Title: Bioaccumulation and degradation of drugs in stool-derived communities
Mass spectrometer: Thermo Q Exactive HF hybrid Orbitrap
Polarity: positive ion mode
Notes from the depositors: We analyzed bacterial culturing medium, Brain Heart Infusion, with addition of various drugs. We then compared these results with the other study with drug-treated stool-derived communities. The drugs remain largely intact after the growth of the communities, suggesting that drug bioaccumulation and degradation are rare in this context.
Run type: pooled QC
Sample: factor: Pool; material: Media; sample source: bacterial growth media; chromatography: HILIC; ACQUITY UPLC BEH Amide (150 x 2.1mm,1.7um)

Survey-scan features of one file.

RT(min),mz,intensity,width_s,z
0.71,241.0817,9.3e5,2,-
0.71,384.3473,7.6e5,6,-
0.71,207.1856,2.7e6,4,-
0.71,220.9760,1.6e6,7,-
0.71,176.9507,7.3e5,5,-
0.71,228.1425,7.1e5,3,-
0.71,534.1566,5.6e5,3,-
0.72,313.1437,1.4e6,58,-
0.72,198.1124,1.0e6,7,-
0.72,233.0955,6.7e5,3,-
0.72,547.2797,5.8e5,2,-
0.72,155.0815,4.9e6,4,-
0.72,128.0708,2.3e6,6,-
0.72,199.9754,1.1e6,2,-
0.72,168.0634,8.2e5,2,-
0.72,236.0951,7.5e5,3,-
0.72,292.0303,5.9e5,3,-
0.72,169.9773,5.2e5,10,-
0.72,180.9418,4.6e5,3,-
0.72,112.0759,3.8e5,7,-
0.73,227.1390,4.3e6,6,-
0.73,173.1285,4.2e6,6,-
0.73,217.9772,2.7e6,7,-
0.73,531.1560,2.4e6,3,1
0.73,213.1023,2.1e6,2,-
0.73,241.1698,1.9e6,4,-
0.73,229.1547,1.8e6,6,-
0.73,114.0916,1.7e6,64,-
0.73,159.1129,1.4e6,6,-
0.73,263.9989,1.3e6,2,-
0.73,309.1557,1.2e6,3,-
0.73,208.0969,1.2e6,6,-
0.73,139.9879,1.2e6,16,-
0.73,111.0205,1.0e6,11,-
0.73,261.1445,9.9e5,6,-
0.73,368.9026,7.4e5,2,-
0.73,278.0147,6.7e5,2,-
0.73,75.5612,5.4e5,6,-
0.74,117.0059,2.4e6,6,-
0.74,114.0552,2.1e6,5,-
0.74,322.1034,2.0e6,6,-
0.74,511.2554,1.3e6,6,-
0.74,201.1235,1.2e6,4,-
0.74,237.1234,1.1e6,2,-
0.74,331.9152,1.1e6,3,-
0.74,143.0815,6.8e5,3,-
0.74,132.0656,6.7e5,4,-
0.74,469.3023,5.6e5,3,-
0.74,296.0694,4.4e5,2,-
0.74,209.9437,4.3e5,5,-
0.74,128.1071,3.6e5,9,-
0.74,128.5138,2.0e6,9,-
0.74,342.0748,5.5e5,3,-
0.74,141.9834,5.4e5,9,-
0.74,108.0007,5.4e5,4,-
0.75,156.0655,3.4e6,2,-
0.75,174.0761,2.3e6,2,-
0.75,301.0481,5.3e5,2,-
0.75,325.2276,5.1e5,4,-
0.76,186.9809,1.3e6,18,-
0.76,212.0918,6.6e5,7,-
0.76,211.1443,5.3e5,7,-
0.76,239.1277,3.7e5,3,-
0.76,296.1353,9.7e5,5,-
0.76,252.1231,8.4e5,5,-
0.76,82.0294,3.8e5,4,-
0.77,169.0760,4.8e6,3,-
0.77,227.1543,4.7e6,6,1
0.77,310.1918,2.3e6,3,1
0.77,315.2111,1.9e6,4,-
0.77,291.1550,1.6e6,5,-
0.77,140.1070,9.3e5,4,-
0.77,77.0468,8.5e5,7,-
0.77,291.1344,7.4e5,6,-
0.77,235.1077,6.8e5,8,-
0.77,218.9756,6.7e5,6,-
0.77,260.9993,5.3e5,4,-
0.77,163.0866,4.6e5,5,-
0.77,324.8764,4.5e5,4,-
0.77,387.2027,4.1e5,4,-
0.77,143.9592,4.1e5,14,-
0.77,112.0182,4.1e5,9,-
0.78,79.0342,5.2e6,2,-
0.78,98.5123,2.8e6,19,-
0.78,79.0077,2.2e6,2,-
0.78,158.0812,2.1e6,4,-
0.78,247.1078,9.1e5,4,-
0.78,184.0968,7.2e5,4,-
0.78,205.1700,4.4e6,5,-
0.78,176.0917,2.7e6,2,-
0.78,328.9154,1.6e6,7,-
0.78,180.1019,1.1e6,4,-
0.78,130.1591,7.3e5,8,-
0.78,109.0763,6.7e5,6,-
0.78,280.1809,6.4e5,2,-
0.78,253.1183,5.0e5,5,-
0.78,140.9958,5.0e5,14,-
0.78,202.1075,3.7e5,4,-
0.79,184.9856,3.3e6,18,-
0.79,130.0864,2.0e6,5,-
0.79,317.0300,1.6e6,4,-
0.79,113.9639,1.5e6,20,-
0.79,358.0567,1.2e6,4,-
0.79,215.1390,1.2e6,4,-
0.79,81.5609,1.1e6,3,-
0.79,255.1340,9.8e5,7,-
0.79,97.9691,9.5e5,15,-
0.79,81.5624,6.4e5,6,-
0.79,305.8993,5.8e5,3,-
0.79,336.1897,4.7e5,5,-
0.79,455.2866,4.7e5,11,-
0.80,257.1496,2.0e6,4,1
0.80,287.8888,7.9e5,8,-
0.80,70.0656,6.1e5,7,-
0.80,303.1554,3.9e5,8,-
0.80,185.0969,4.4e6,4,-
0.80,110.0651,1.8e6,3,-
0.80,197.0921,1.5e6,3,-
0.80,211.1264,9.1e5,5,-
0.80,210.1126,8.4e5,5,-
0.80,425.9718,7.2e5,6,-
0.80,396.2130,6.3e5,4,-
0.80,345.2215,5.1e5,12,-
0.80,110.5220,4.6e5,8,-
0.80,123.0966,4.5e5,4,-
0.80,252.1343,3.8e5,7,-
0.80,196.1080,3.6e5,3,-
0.81,138.9953,2.7e6,15,-
0.81,245.1496,1.9e6,6,-
0.81,437.1165,1.6e6,4,1
0.81,168.1132,1.5e6,4,-
0.81,441.2708,1.2e6,6,-
0.81,493.2655,9.3e5,4,1
0.81,321.0695,9.3e5,4,-
0.81,238.1073,7.8e5,6,-
0.81,234.1336,7.4e5,3,-
0.81,246.1336,7.1e5,4,-
0.81,280.0429,6.6e5,3,-
0.81,194.1037,6.4e5,4,-
0.81,181.9883,5.2e5,13,-
0.81,268.1292,5.1e5,4,-
0.81,226.0121,4.5e5,13,-
0.81,237.1346,4.1e5,7,-
0.82,223.9884,9.1e5,10,-
0.82,423.1022,9.0e5,4,-
0.82,95.0607,5.4e5,7,-
0.82,200.0852,4.6e5,5,-
0.82,214.1071,4.6e5,7,-
0.82,314.1470,4.0e5,2,-
0.82,110.0203,4.4e6,25,-
0.82,271.1652,1.4e6,7,-
0.82,113.0348,9.4e5,3,-
0.82,129.0660,7.4e5,3,-
0.82,236.0951,5.2e5,3,-
0.82,153.1022,4.4e5,10,-
0.82,464.1283,3.8e5,3,-
0.83,340.0592,8.8e5,5,-
0.83,89.5072,7.4e5,6,-
0.83,224.0117,6.6e5,13,-
0.83,109.0226,4.5e5,11,-
0.83,273.2043,4.4e6,7,1
0.83,299.0326,1.5e6,6,-
0.83,180.9898,1.5e6,15,-
0.83,266.1653,1.5e6,6,1
0.83,68.7819,1.3e6,7,-
0.83,68.7831,8.6e5,7,-
0.83,294.0535,6.7e5,2,-
0.83,192.0767,5.9e5,5,-
0.83,285.1436,5.5e5,5,-
0.83,69.2812,4.2e5,3,-
0.84,197.1108,3.1e6,6,-
0.84,344.2181,3.0e6,9,-
0.84,172.0968,1.6e6,8,-
0.84,159.9692,1.5e6,16,-
0.84,115.0868,1.5e6,5,-
0.84,294.1264,1.5e6,7,-
0.84,116.1436,1.4e6,15,-
0.84,285.0167,1.3e6,4,-
0.84,77.0454,1.2e6,7,-
0.84,279.1344,1.2e6,7,-
0.84,200.9958,9.9e5,14,-
0.84,254.1500,7.9e5,8,-
0.84,187.1077,6.2e5,5,-
0.84,255.1703,5.4e5,9,-
0.84,85.0585,5.3e5,7,-
0.84,536.1057,4.0e5,3,-
0.84,520.2403,3.6e5,3,-
0.85,480.1543,1.0e6,3,1
0.85,237.1122,8.2e5,4,-
0.85,305.1132,5.9e5,5,-
0.85,60.0450,3.3e6,28,-
0.85,192.0689,1.2e6,5,-
0.85,466.1405,1.2e6,5,-
0.85,326.0435,8.3e5,5,-
0.86,250.1163,3.5e6,4,1
0.86,509.1808,1.3e6,4,1
0.86,152.0707,1.1e6,9,-
0.86,141.1023,8.3e5,5,-
0.87,136.0618,4.8e6,6,-
0.87,323.0801,1.8e6,6,1
0.87,252.1495,1.5e6,6,1
0.87,268.1656,1.4e6,5,-
0.87,398.0217,1.2e6,5,-
0.87,328.0589,1.1e6,7,-
0.87,74.5233,1.1e6,5,-
0.87,455.2614,1.0e6,4,-
0.87,280.0378,8.4e5,4,-
0.87,74.5246,7.3e5,5,-
0.87,477.2435,6.3e5,4,-
0.87,337.1395,6.3e5,5,-
0.87,360.0186,5.0e5,5,-
0.87,113.1076,4.7e5,9,-
0.87,579.1424,4.4e5,2,-
0.87,97.0765,4.2e5,7,-
0.87,288.1919,4.1e5,7,-
0.87,565.5665,4.1e5,6,-
0.87,266.0900,3.8e5,4,-
0.87,327.1550,3.6e5,7,-
0.87,99.0556,3.0e6,5,-
0.87,209.1285,7.5e5,5,-
0.87,481.1389,6.3e5,4,-
0.87,324.0933,6.1e5,3,-
0.87,239.1027,4.5e5,5,-
0.88,245.0948,1.1e6,3,-
0.89,257.1647,2.2e6,5,1
0.89,539.2397,6.9e5,3,-
0.89,360.0674,6.6e5,4,-
0.89,525.2233,5.7e5,3,-
0.89,369.0858,5.0e5,5,-
0.89,69.5521,4.4e5,6,-
0.89,751.3067,4.3e5,3,-
0.89,170.0812,1.8e6,6,-
0.89,274.1187,7.6e5,6,-
0.89,469.2773,6.9e5,5,-
0.89,375.0672,6.7e5,4,-
0.89,139.0677,6.5e5,7,-
0.89,270.1811,3.6e5,10,-
0.90,114.0552,3.1e6,6,1
0.90,233.1034,7.3e5,6,-
0.90,171.0765,5.1e5,4,-
0.90,467.2864,3.7e5,11,-
0.91,243.1485,3.7e6,8,-
0.91,183.0951,3.6e6,5,-
0.91,470.2613,1.6e6,5,1
0.91,202.0418,1.2e6,7,-
0.91,177.1386,1.0e6,8,-
0.91,105.0702,8.7e5,7,-
0.91,275.1134,8.3e5,7,-
0.91,167.0736,6.8e5,7,-
0.91,223.1805,6.4e5,9,-
0.91,127.0504,6.4e5,6,-
0.91,66.0482,5.4e5,7,-
0.91,139.9634,4.2e5,8,-
0.91,204.0391,3.9e5,7,-
0.91,85.0600,3.9e5,7,-
0.91,136.0217,3.9e5,15,-
0.91,61.0402,4.2e6,2,-
0.91,131.0816,1.8e6,5,-
0.91,186.1106,1.4e6,6,-
0.91,239.1177,1.2e6,3,-
0.91,524.1805,1.2e6,4,-
0.91,187.0795,6.3e5,7,-
0.91,538.1960,6.1e5,5,-
0.91,138.5709,5.8e5,3,-
0.91,154.1591,5.0e5,10,-
0.91,487.2585,5.0e5,7,-
0.91,284.2011,4.0e5,3,-
0.91,66.0493,3.8e5,7,-
0.92,138.0692,1.5e6,8,-
0.92,539.1801,5.5e5,4,-
0.93,338.0799,2.9e6,4,1
0.93,209.1180,4.7e5,5,-
0.93,263.0341,3.4e6,7,1
0.93,210.1144,1.6e6,3,-
0.93,249.1346,1.0e6,5,-
0.93,342.0751,8.0e5,6,-
0.93,199.0870,6.0e5,4,-
0.93,337.0961,5.2e5,7,-
0.93,193.0879,5.1e5,4,-
0.93,215.0698,4.5e5,4,-
0.94,88.1125,4.9e6,23,-
0.94,204.0867,4.1e6,6,1
0.94,261.1269,4.0e6,10,-
0.94,294.1183,2.9e6,7,-
0.94,282.1197,2.2e6,5,-
0.94,238.1339,2.1e6,7,-
0.94,201.9911,1.1e6,4,-
0.94,238.1187,1.0e6,6,-
0.94,328.1769,8.1e5,4,-
0.94,192.0879,7.3e5,6,-
0.94,139.1231,7.2e5,11,-
0.94,196.1081,4.2e5,6,-
0.94,231.1493,4.0e5,7,-
0.94,160.9645,3.8e5,3,-
0.95,209.1650,1.5e6,12,-
0.95,116.0708,2.7e6,6,-
0.95,175.1231,5.5e5,5,-
0.95,265.1181,4.8e5,10,-
0.95,266.0516,4.6e5,4,-
0.96,183.0917,5.3e6,6,-
0.96,182.0812,2.1e6,7,1
0.96,202.1074,1.1e6,4,-
0.96,327.0082,6.2e5,18,-
0.96,516.1640,5.2e5,3,-
0.96,326.0436,5.0e5,4,-
0.97,226.0686,9.8e5,6,-
0.97,158.1176,8.2e5,10,-
0.97,162.0762,5.2e5,4,-
0.97,501.1649,3.9e5,2,-
0.97,205.1265,3.8e5,4,-
0.97,515.1800,1.2e6,3,-
0.97,315.0638,1.1e6,5,-
0.97,493.1482,6.4e5,3,-
0.97,232.1193,3.7e5,12,-
0.97,269.1857,3.6e5,6,-
0.98,231.0218,1.1e6,8,-
0.98,79.0349,1.0e6,5,-
0.98,230.0140,7.3e5,7,-
0.98,164.0706,5.9e5,6,-
0.98,329.0052,5.4e5,62,-
0.98,262.1302,4.6e5,12,-
0.98,230.0905,4.2e5,3,-
0.98,155.1180,4.1e5,6,-
0.98,295.1215,3.9e5,6,-
0.98,227.0584,3.6e5,5,-
0.99,204.1232,3.7e6,6,-
0.99,85.0401,1.2e6,6,-
0.99,269.1495,9.5e5,6,-
0.99,265.0005,9.4e5,2,-
0.99,249.1234,9.3e5,8,-
0.99,483.2930,8.9e5,6,-
0.99,129.0660,8.7e5,6,-
0.99,233.0188,8.5e5,7,-
0.99,163.0867,8.2e5,9,-
0.99,223.1441,8.0e5,5,-
0.99,144.1020,6.8e5,8,-
0.99,505.2748,5.9e5,4,-
0.99,373.2448,5.1e5,5,-
0.99,485.2765,4.9e5,5,-
0.99,100.0396,4.7e5,4,-
0.99,472.1377,4.1e5,3,-
0.99,313.1758,3.7e5,9,-
0.99,197.1285,2.6e6,10,-
0.99,372.1745,1.2e6,9,-
0.99,205.0643,1.2e6,7,-
0.99,414.0958,9.7e5,4,-
0.99,79.0093,9.5e5,3,-
0.99,60.5368,8.1e5,8,-
0.99,371.0538,7.8e5,4,-
0.99,151.0424,7.6e5,4,-
0.99,133.0319,5.9e5,4,-
0.99,60.5378,5.8e5,8,-
0.99,372.1865,4.5e5,6,-
0.99,537.2118,4.3e5,5,-
0.99,200.1054,4.2e5,5,-
0.99,144.1384,4.0e5,5,-
1.00,231.9906,8.5e5,5,-
1.00,357.2219,8.1e5,6,-
1.00,280.1060,6.7e5,6,-
1.00,287.2080,6.7e5,8,-
1.00,103.1314,6.5e5,16,-
1.00,228.1235,6.3e5,8,-
1.00,455.1223,5.6e5,3,-
1.00,200.1395,5.2e5,7,-
1.00,369.1658,4.4e5,5,-
1.00,107.0607,4.2e5,7,-
1.00,573.1887,3.8e5,3,-
1.01,129.1024,2.4e6,5,-
1.01,190.1074,2.1e6,6,-
1.01,398.0647,1.6e6,5,-
1.01,233.0590,7.0e5,4,-
1.01,470.1701,5.6e5,3,-
1.01,164.0741,4.9e5,4,-
1.01,144.0809,4.8e5,14,-
1.01,255.0064,4.2e6,5,1
1.01,169.0795,2.4e6,5,-
1.01,140.0707,2.3e6,15,1
1.01,154.9903,1.6e6,8,-
1.01,291.9936,1.4e6,6,-
1.01,224.1182,1.2e6,4,-
1.01,157.0972,1.1e6,5,-
1.01,144.0656,7.7e5,8,-
1.01,165.1023,6.9e5,21,-
1.01,268.1180,5.6e5,6,-
1.01,345.0384,5.5e5,4,-
1.01,273.0168,5.1e5,4,-
1.01,98.0968,4.8e5,11,-
1.01,61.7945,4.2e5,10,-
1.01,267.1340,3.8e5,7,-
1.01,259.0021,3.6e5,3,-
1.02,86.0968,4.8e6,7,1
1.02,356.2181,4.3e6,5,-
1.02,213.9798,2.8e6,6,-
1.02,357.0380,2.0e6,4,-
1.02,231.1340,2.0e6,5,-
1.02,235.0221,1.3e6,7,-
1.02,265.1912,1.3e6,5,-
1.02,200.0918,1.2e6,9,-
1.02,352.1846,1.2e6,9,-
1.02,433.2424,1.2e6,10,-
